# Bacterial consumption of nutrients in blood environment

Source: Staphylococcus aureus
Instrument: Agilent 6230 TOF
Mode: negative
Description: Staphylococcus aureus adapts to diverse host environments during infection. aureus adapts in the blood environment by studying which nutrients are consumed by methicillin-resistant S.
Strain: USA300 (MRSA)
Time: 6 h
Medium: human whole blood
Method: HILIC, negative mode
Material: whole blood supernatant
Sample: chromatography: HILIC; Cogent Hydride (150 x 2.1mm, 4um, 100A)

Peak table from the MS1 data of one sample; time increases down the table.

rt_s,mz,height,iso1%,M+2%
900,111.865,1.4e4,-,-
900,1021.578,1.3e4,-,-
900,255.957,8.9e3,-,-
902,222.949,7.5e3,-,-
902,150.947,7.3e3,-,-
902,234.911,6.4e3,-,-
903,160.976,8.7e3,-,-
903,498.843,7.1e3,-,-
904,296.944,6.1e3,-,-
905,194.961,1.7e4,-,-
905,216.939,1.1e4,-,-
906,544.838,7.1e3,-,-
907,222.952,8.0e3,-,-
908,274.944,7.9e3,-,-
909,550.848,6.7e3,-,-
909,269.132,6.3e3,-,-
909,416.900,6.3e3,-,-
909,284.927,6.0e3,-,-
910,316.939,1.1e4,-,-
911,181.975,6.2e3,-,-
912,186.971,7.6e3,-,-
912,294.949,7.2e3,-,-
912,240.940,6.3e3,-,-
913,1021.587,1.2e4,-,-
913,258.926,6.4e3,-,-
915,390.907,8.7e3,-,-
916,508.864,7.6e3,-,-
917,90.132,1.7e4,-,-
917,175.968,7.2e3,-,-
918,137.005,1.0e4,-,-
918,364.910,6.6e3,-,-
918,570.831,6.2e3,-,-
919,194.958,1.6e4,-,-
919,446.889,7.6e3,-,-
919,302.912,7.3e3,-,-
919,416.904,6.9e3,-,-
919,216.020,6.8e3,-,-
919,178.843,6.4e3,-,-
919,612.816,6.3e3,-,-
920,258.923,6.9e3,-,-
920,398.893,5.9e3,-,-
921,262.925,6.2e3,-,-
922,136.862,8.5e3,-,-
925,410.887,7.1e3,-,-
925,550.851,6.8e3,-,-
927,262.921,6.5e3,-,-
927,524.843,6.4e3,-,-
928,959.991,7.0e3,-,-
928,116.927,6.5e3,-,-
931,111.862,1.3e4,-,-
932,198.966,9.0e3,-,-
932,76.958,6.4e3,-,-
932,446.880,6.0e3,-,-
933,282.940,9.0e3,-,-
933,186.971,7.2e3,-,-
933,522.834,5.9e3,-,-
935,175.964,8.9e3,-,-
935,424.897,7.2e3,-,-
935,340.923,6.9e3,-,-
935,322.918,6.1e3,-,-
936,398.899,8.2e3,-,-
936,542.830,6.2e3,-,-
937,308.918,6.4e3,-,-
938,111.867,1.3e4,-,-
938,482.867,9.1e3,-,-
938,250.964,9.0e3,-,-
938,222.954,6.1e3,-,-
938,331.919,5.9e3,-,-
939,476.855,8.2e3,-,-
939,502.852,6.6e3,-,-
939,284.934,6.4e3,-,-
939,190.934,6.3e3,-,-
940,414.883,1.2e4,-,-
940,460.872,7.6e3,-,-
940,474.861,7.4e3,-,-
940,400.895,7.0e3,-,-
940,326.909,6.6e3,-,-
941,294.948,7.6e3,-,-
941,570.831,6.4e3,-,-
942,294.888,7.9e3,-,-
942,500.852,7.1e3,-,-
942,340.918,6.1e3,-,-
943,90.131,1.6e4,-,-
943,190.930,7.0e3,-,-
944,1021.631,1.2e4,-,-
944,220.957,1.1e4,-,-
945,290.940,1.0e4,-,-
945,160.974,1.0e4,-,-
945,524.838,6.4e3,-,-
946,128.969,1.5e4,-,-
946,390.903,1.4e4,-,-
946,258.921,9.1e3,-,-
946,550.842,5.9e3,-,-
947,308.922,7.4e3,-,-
947,434.870,7.0e3,-,-
948,216.937,1.1e4,-,-
948,278.921,7.9e3,-,-
948,544.836,7.4e3,-,-
948,482.860,6.9e3,-,-
949,512.826,6.4e3,-,-
